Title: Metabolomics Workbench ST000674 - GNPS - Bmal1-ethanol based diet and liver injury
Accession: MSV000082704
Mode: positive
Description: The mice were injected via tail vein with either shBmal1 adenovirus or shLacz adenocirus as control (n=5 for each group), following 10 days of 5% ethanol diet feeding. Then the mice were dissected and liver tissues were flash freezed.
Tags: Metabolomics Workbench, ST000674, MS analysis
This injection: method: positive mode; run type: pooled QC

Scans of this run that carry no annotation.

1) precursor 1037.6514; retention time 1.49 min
# m/z	Rel. Int.
459.249	2
483.248	2
518.322	12
519.325	3
542.321	10
543.323	1
568.336	2
569.344	2
1037.654	100

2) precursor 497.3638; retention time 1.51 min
# m/z	Rel. Int.
86.098	3
125.000	5
184.074	100
185.077	30
479.333	8

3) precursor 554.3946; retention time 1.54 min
# m/z	Rel. Int.
184.073	47
478.331	5
496.340	100
554.392	14

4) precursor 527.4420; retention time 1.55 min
# m/z	Rel. Int.
59.064	21
104.106	8
184.073	8
467.179	34
468.269	10
484.256	5
502.334	8
510.323	11
510.374	5
527.440	100

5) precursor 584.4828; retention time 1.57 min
# m/z	Rel. Int.
104.107	7
184.073	19
421.232	6
496.339	29
497.344	100
521.424	11
525.240	32
549.450	17
567.464	5
584.486	27

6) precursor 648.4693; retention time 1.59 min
# m/z	Rel. Int.
86.103	9
177.115	8
184.075	43
305.256	10
459.242	19
496.340	6
518.311	20
547.348	6
631.435	14
648.473	100

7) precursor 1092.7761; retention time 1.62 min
# m/z	Rel. Int.
459.252	7
496.344	5
518.321	100
1013.671	3
1030.620	2
1092.779	49

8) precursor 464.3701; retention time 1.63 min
# m/z	Rel. Int.
163.147	18
167.111	11
205.158	16
223.170	100
401.344	13
411.327	35
429.343	25
447.121	12
447.349	70
464.376	76

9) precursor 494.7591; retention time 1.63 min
# m/z	Rel. Int.
183.041	11
184.075	43
228.994	6
229.005	36
379.115	39
435.166	100
477.220	61

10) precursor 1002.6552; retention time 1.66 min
# m/z	Rel. Int.
459.248	1
478.332	1
496.342	12
510.354	1
518.320	7
534.299	1
754.993	1
991.674	31
992.676	4
1002.658	100

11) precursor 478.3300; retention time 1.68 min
# m/z	Rel. Int.
183.042	5
229.002	11
230.006	3
405.124	3
419.257	6
433.156	5
435.173	4
436.174	20
461.184	17
478.329	100

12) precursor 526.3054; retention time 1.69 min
# m/z	Rel. Int.
104.108	40
133.084	23
262.081	40
341.188	36
459.234	39
459.256	25
483.251	32
509.419	26
518.308	24
518.329	100

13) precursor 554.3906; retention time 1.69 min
# m/z	Rel. Int.
104.108	3
184.073	14
478.329	7
496.340	100
554.393	10

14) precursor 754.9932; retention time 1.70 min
# m/z	Rel. Int.
104.108	4
184.073	8
459.248	20
478.333	7
496.341	80
497.347	3
518.323	100
519.324	4
754.992	30

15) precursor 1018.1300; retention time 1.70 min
# m/z	Rel. Int.
184.073	6
478.328	2
496.342	16
497.345	3
518.320	1
522.356	11
523.361	3
770.478	1
997.679	1
1018.130	100

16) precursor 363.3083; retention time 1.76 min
# m/z	Rel. Int.
59.061	12
98.976	9
110.107	10
133.085	14
195.122	66
242.984	47
284.022	20
303.213	100
322.167	22
346.016	30

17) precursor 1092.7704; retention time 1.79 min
# m/z	Rel. Int.
459.254	6
496.336	4
497.344	4
518.321	100
519.323	2
544.338	20
545.343	4
1092.778	48

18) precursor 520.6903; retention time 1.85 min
# m/z	Rel. Int.
86.098	10
104.107	30
124.999	10
184.073	100
457.221	10
460.253	10
461.256	88
496.354	15
502.330	40
504.347	10

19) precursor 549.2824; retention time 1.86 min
# m/z	Rel. Int.
59.063	11
119.084	4
184.073	5
185.076	3
263.131	2
412.181	2
435.166	2
437.203	3
532.278	17
549.285	100

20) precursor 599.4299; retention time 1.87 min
# m/z	Rel. Int.
319.195	100
526.292	3
599.435	59

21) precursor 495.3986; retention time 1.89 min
# m/z	Rel. Int.
147.116	17
279.228	10
281.239	10
375.354	12
435.175	14
441.381	37
459.375	61
477.386	45
477.405	10
495.399	100

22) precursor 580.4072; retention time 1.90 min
# m/z	Rel. Int.
184.072	14
504.347	6
522.356	100
580.407	13

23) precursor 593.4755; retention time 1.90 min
# m/z	Rel. Int.
279.235	13
280.235	13
403.361	6
461.348	8
533.340	32
557.451	39
558.458	45
575.464	79
576.463	14
593.469	100

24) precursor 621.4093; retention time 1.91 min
# m/z	Rel. Int.
184.073	6
341.187	3
458.208	3
466.183	4
504.280	2
505.287	4
522.358	16
561.306	11
561.382	2
621.415	100

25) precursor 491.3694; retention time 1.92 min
# m/z	Rel. Int.
117.010	5
147.021	5
165.031	9
183.042	16
229.003	43
379.108	8
417.158	2
435.171	100
491.373	8

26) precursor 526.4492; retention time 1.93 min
# m/z	Rel. Int.
89.061	13
133.086	25
177.112	12
221.138	4
239.148	3
283.176	5
327.202	100
453.126	4
509.187	10
509.406	18

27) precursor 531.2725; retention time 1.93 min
# m/z	Rel. Int.
119.088	34
133.068	12
263.138	6
363.169	6
390.334	7
397.192	8
411.176	17
475.124	20
518.319	10
531.276	100

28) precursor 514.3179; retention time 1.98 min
# m/z	Rel. Int.
100.112	14
119.084	6
415.204	8
433.403	6
451.419	5
457.154	29
458.154	85
461.398	8
497.423	7
514.318	100

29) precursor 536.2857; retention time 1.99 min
# m/z	Rel. Int.
184.075	10
229.003	15
434.162	22
435.165	100
439.165	9
480.222	10
491.235	9
501.398	16
519.415	12
536.291	52

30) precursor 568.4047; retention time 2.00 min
# m/z	Rel. Int.
104.108	2
184.073	11
492.346	6
510.356	100
568.408	13
